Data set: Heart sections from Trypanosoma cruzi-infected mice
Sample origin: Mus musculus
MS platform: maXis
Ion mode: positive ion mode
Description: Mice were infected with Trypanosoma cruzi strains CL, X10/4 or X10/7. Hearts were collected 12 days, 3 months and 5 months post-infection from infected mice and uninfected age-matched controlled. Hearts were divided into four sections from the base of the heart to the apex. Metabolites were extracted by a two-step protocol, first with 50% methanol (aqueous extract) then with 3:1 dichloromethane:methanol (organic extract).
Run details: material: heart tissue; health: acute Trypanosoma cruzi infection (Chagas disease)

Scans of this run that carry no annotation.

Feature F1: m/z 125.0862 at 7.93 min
intense (50-100%): 83.0624 | moderate (15-50%): 95.0525, 107.0617, 125.0832

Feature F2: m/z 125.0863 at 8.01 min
intense (50-100%): 83.0594, 84.0583, 125.0876 | moderate (15-50%): 96.0451

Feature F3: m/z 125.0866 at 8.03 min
intense (50-100%): 83.0622, 107.0634, 125.0867 | moderate (15-50%): 84.0511 | faint (0-15%): 108.0650

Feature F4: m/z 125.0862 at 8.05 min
intense (50-100%): 83.0622, 125.0866 | moderate (15-50%): 84.0604

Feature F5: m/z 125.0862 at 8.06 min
intense (50-100%): 83.0621, 125.0862 | moderate (15-50%): 82.0631, 107.0640 | faint (0-15%): 84.0695

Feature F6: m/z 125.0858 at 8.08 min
intense (50-100%): 83.0615 | faint (0-15%): 80.0525, 84.0660, 107.0847

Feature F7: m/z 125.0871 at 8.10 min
intense (50-100%): 83.0611, 125.0857 | moderate (15-50%): 81.0545, 84.0562, 107.0621

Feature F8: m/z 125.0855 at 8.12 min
intense (50-100%): 83.0605, 125.0882 | moderate (15-50%): 107.0591

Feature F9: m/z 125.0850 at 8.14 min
intense (50-100%): 83.0619, 125.0834 | moderate (15-50%): 97.0793, 107.0627, 110.0605 | faint (0-15%): 91.0518

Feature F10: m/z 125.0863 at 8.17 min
intense (50-100%): 125.0846 | moderate (15-50%): 83.0631, 97.0528 | faint (0-15%): 80.0515, 97.0819, 98.0581, 107.0618, 108.0642

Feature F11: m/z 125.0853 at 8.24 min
intense (50-100%): 83.0633, 84.0636 | moderate (15-50%): 98.0814, 107.0632, 123.0614 | faint (0-15%): 82.0517

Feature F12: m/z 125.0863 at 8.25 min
intense (50-100%): 83.0619, 125.0863 | moderate (15-50%): 84.0824, 107.0640 | faint (0-15%): 84.0639, 85.0756

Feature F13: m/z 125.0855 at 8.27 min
intense (50-100%): 83.0612 | moderate (15-50%): 81.0509, 84.0549, 100.9566, 108.0670

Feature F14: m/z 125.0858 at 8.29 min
intense (50-100%): 83.0613 | moderate (15-50%): 125.0839 | faint (0-15%): 81.0575, 81.0689, 84.0443

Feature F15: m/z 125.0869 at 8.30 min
intense (50-100%): 83.0630, 84.0625 | moderate (15-50%): 74.9407, 97.0500, 107.0621 | faint (0-15%): 81.0539

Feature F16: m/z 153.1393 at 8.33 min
intense (50-100%): 153.1409 | moderate (15-50%): 98.0864, 110.0745 | faint (0-15%): 94.0615, 105.0433, 109.0780, 123.0763, 125.1065, 137.1098, 151.0904

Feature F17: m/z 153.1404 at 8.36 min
intense (50-100%): 153.1389 | faint (0-15%): 97.0844, 109.1034, 110.0768, 125.1128, 135.0670, 136.0914, 138.1317

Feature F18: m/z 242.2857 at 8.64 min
intense (50-100%): 242.2828 | moderate (15-50%): 85.1036, 129.0504 | faint (0-15%): 136.0862, 160.0904, 165.0572, 189.1349, 220.8768

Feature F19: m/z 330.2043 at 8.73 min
intense (50-100%): 124.0878, 148.0902, 165.1155 | moderate (15-50%): 83.0620, 107.0628, 125.0897, 207.1272 | faint (0-15%): 84.0459, 85.0511, 175.0692, 189.1125, 206.1391, 208.1321, 208.9249, 213.1156, 241.1492, 251.1070, 277.1433, 330.2057

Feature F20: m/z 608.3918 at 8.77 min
intense (50-100%): 184.0746 | moderate (15-50%): 86.0980, 125.0016 | faint (0-15%): 185.0777, 608.3920

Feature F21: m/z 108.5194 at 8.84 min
intense (50-100%): 97.0112, 106.0171 | moderate (15-50%): 107.0153 | faint (0-15%): 88.0057, 92.9484, 97.9907, 102.9517, 106.1378

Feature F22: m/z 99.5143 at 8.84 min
intense (50-100%): 97.0126 | moderate (15-50%): 74.9390, 88.0056, 92.9508 | faint (0-15%): 84.9449, 85.9470

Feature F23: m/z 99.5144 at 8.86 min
intense (50-100%): 97.0113 | moderate (15-50%): 74.9389, 79.0008, 88.0043, 89.0013, 98.0092

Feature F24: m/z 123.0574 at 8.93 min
intense (50-100%): 80.0522, 123.0584 | moderate (15-50%): 96.0489, 116.9753 | faint (0-15%): 80.9310, 81.0714, 98.9526, 105.0478, 119.0459

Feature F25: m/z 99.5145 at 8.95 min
intense (50-100%): 97.0111 | moderate (15-50%): 74.9400, 88.0043, 92.9508 | faint (0-15%): 76.9344, 98.0118

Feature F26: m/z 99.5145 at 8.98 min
intense (50-100%): 97.0111 | moderate (15-50%): 88.0068, 92.9515, 98.0103 | faint (0-15%): 74.9381, 89.0023, 90.9505, 97.9889

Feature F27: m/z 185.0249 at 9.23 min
intense (50-100%): 84.9615, 116.9742 | moderate (15-50%): 114.9708, 117.9803, 118.9733, 126.9699 | faint (0-15%): 75.9474, 76.9560, 84.0803, 93.0727, 93.9560, 98.9704, 99.0709, 101.9522, 102.9697, 104.0364, 108.9591, 115.0537, 136.9550, 137.9710, 142.9524, 144.0218, 146.9928, 150.9612, 155.9700, 159.9711, 160.9675, 174.9014

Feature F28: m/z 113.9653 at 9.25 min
intense (50-100%): 90.9491, 108.9603 | moderate (15-50%): 89.9516 | faint (0-15%): 91.0044, 100.9414, 110.9585, 113.9629

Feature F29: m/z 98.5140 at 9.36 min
intense (50-100%): 87.0053 | moderate (15-50%): 74.9991, 96.0125, 97.0112 | faint (0-15%): 78.0003, 89.9496, 90.9492, 93.0085

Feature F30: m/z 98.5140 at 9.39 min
intense (50-100%): 87.0072, 96.0111 | moderate (15-50%): 88.9553, 90.9492, 97.0107 | faint (0-15%): 77.9991, 93.0098

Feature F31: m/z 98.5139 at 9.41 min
intense (50-100%): 87.0063, 90.9507, 96.0110 | moderate (15-50%): 84.0061, 93.0082, 93.9602, 97.0118 | faint (0-15%): 87.1247

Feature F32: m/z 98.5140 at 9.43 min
intense (50-100%): 87.0071, 96.0114 | moderate (15-50%): 90.9498, 93.0118 | faint (0-15%): 84.0060, 88.9545, 92.9480

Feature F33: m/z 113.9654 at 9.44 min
intense (50-100%): 90.9485 | moderate (15-50%): 108.9605 | faint (0-15%): 92.9522, 100.9467, 113.9648

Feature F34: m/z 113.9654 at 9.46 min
intense (50-100%): 90.9495 | moderate (15-50%): 108.9596 | faint (0-15%): 100.9440, 113.9650

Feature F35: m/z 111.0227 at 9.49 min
intense (50-100%): 87.0072, 96.0107, 106.0156 | moderate (15-50%): 90.9484, 97.0112, 99.9507, 105.0172 | faint (0-15%): 82.0757, 88.0076, 88.0737, 88.9538, 89.0047, 95.9762, 98.0085, 99.0164, 108.0395, 108.9584, 111.0245

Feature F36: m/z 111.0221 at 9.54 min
intense (50-100%): 87.0063, 96.0106, 97.0124 | moderate (15-50%): 99.9491, 106.0154, 108.9574 | faint (0-15%): 90.9515, 90.9976, 98.0061, 98.9639, 99.0111, 107.0160, 107.9506

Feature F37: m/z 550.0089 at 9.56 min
intense (50-100%): 115.9626, 133.9749 | moderate (15-50%): 90.9504, 91.0020, 91.9506, 94.9452, 95.0090, 108.9593, 116.9566, 117.9604, 125.9995, 131.9754, 135.9695, 137.9880, 155.0025, 204.9608, 234.9653, 235.9811, 236.9615, 247.9404, 250.9124, 266.9260, 287.9779, 342.8625, 342.9180, 411.8621, 417.7951, 526.9952

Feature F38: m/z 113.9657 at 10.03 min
intense (50-100%): 90.9500 | moderate (15-50%): 100.9434 | faint (0-15%): 91.0579, 108.9614
